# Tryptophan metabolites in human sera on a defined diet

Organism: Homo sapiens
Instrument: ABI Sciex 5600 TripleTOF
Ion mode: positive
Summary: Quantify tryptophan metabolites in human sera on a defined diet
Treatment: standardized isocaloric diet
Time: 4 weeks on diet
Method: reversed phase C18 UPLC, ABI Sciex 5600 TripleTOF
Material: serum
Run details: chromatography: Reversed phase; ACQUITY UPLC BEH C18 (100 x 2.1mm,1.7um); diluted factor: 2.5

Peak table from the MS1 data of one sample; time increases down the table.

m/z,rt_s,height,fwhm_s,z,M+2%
234.006,37,1.7e2,7,-,-
371.361,37,1.6e2,12,-,-
313.177,37,1.6e2,21,-,-
239.264,37,1.5e2,12,-,-
141.176,37,1.5e2,12,-,-
229.169,37,1.4e2,9,-,-
94.072,37,1.4e2,18,-,-
253.982,37,1.2e2,14,-,-
367.340,37,1.0e2,7,-,-
221.177,37,8.9e1,30,-,-
369.357,37,8.0e1,9,-,-
286.954,37,7.1e1,30,-,-
118.947,37,6.8e1,12,-,-
103.966,37,6.4e1,32,-,-
135.055,37,6.3e1,28,-,-
172.010,37,5.1e1,23,-,-
116.116,37,4.5e1,16,-,-
84.966,39,2.9e2,18,-,-
102.021,39,1.5e2,12,-,-
351.347,39,1.2e2,39,-,-
112.015,42,3.5e2,7,-,-
297.118,42,2.0e2,9,-,-
193.145,42,1.9e2,18,-,-
384.347,42,1.6e2,16,-,-
223.088,42,1.5e2,51,-,-
239.117,42,1.5e2,21,-,-
181.113,42,1.3e2,9,-,-
221.109,42,1.1e2,14,-,-
108.054,42,6.5e1,51,-,-
84.087,44,3.5e2,14,-,-
169.111,44,2.8e2,9,-,-
185.062,46,1.1e2,16,-,-
110.081,51,3.4e2,14,-,-
125.033,51,2.4e2,11,-,-
159.128,51,6.7e1,18,-,-
145.943,53,3.0e2,9,-,-
157.096,53,1.3e2,18,-,-
84.966,53,1.2e2,9,-,-
124.097,53,9.3e1,21,-,-
60.047,55,3.3e2,7,-,-
115.096,55,2.0e2,16,-,-
56.052,55,1.9e2,14,-,-
141.177,55,9.6e1,18,-,-
104.079,58,1.6e2,14,-,-
88.045,58,1.4e2,9,-,-
101.025,60,3.5e2,9,-,-
138.067,60,2.4e2,14,-,-
112.085,60,2.3e2,16,-,-
81.038,60,1.8e2,7,-,-
280.019,60,1.2e2,12,-,-
373.141,60,8.9e1,30,-,-
115.048,60,7.2e1,9,-,-
157.112,62,1.3e2,16,-,-
230.117,65,2.7e2,18,-,-
197.981,65,2.5e2,16,-,-
129.066,65,1.8e2,9,-,-
281.028,65,1.8e2,9,-,-
341.135,65,1.5e2,25,-,-
148.111,65,1.5e2,9,-,-
283.028,65,1.4e2,11,-,-
243.994,65,1.4e2,21,-,-
211.128,65,1.2e2,11,-,-
265.052,65,1.0e2,9,-,-
174.986,65,9.9e1,9,-,-
87.051,65,6.1e1,11,-,-
154.981,67,1.2e2,18,-,-
98.984,67,1.1e2,9,-,-
142.064,67,1.0e2,16,-,-
200.094,67,7.6e1,16,-,-
178.106,67,6.8e1,21,-,-
116.984,67,4.4e1,16,-,-
101.948,69,6.9e1,37,-,-
131.962,69,5.3e1,11,-,-
115.949,69,4.7e1,11,-,-
230.184,69,4.5e1,11,-,-
84.087,71,1.8e2,14,-,-
158.133,71,1.3e2,25,-,-
115.061,71,9.3e1,11,-,-
271.293,71,7.6e1,25,-,-
156.116,74,5.7e1,11,-,-
173.096,76,1.8e2,16,-,-
143.095,76,8.9e1,9,-,-
225.981,76,8.1e1,21,-,-
162.013,78,2.0e2,11,-,-
115.974,78,1.4e2,7,-,-
112.050,78,6.6e1,16,-,-
139.052,78,4.8e1,16,-,-
167.124,78,4.1e1,28,-,-
69.074,83,3.4e2,9,-,-
87.025,83,2.9e2,9,-,-
171.095,83,2.2e2,16,-,-
144.079,83,2.0e2,16,-,-
69.998,83,9.1e1,21,-,-
83.055,83,6.3e1,39,-,-
203.164,83,5.6e1,14,-,-
220.026,85,3.6e2,14,-,-
279.151,85,3.3e2,7,-,-
217.998,85,2.8e2,7,-,-
141.001,85,2.8e2,18,-,-
283.074,85,2.7e2,7,-,-
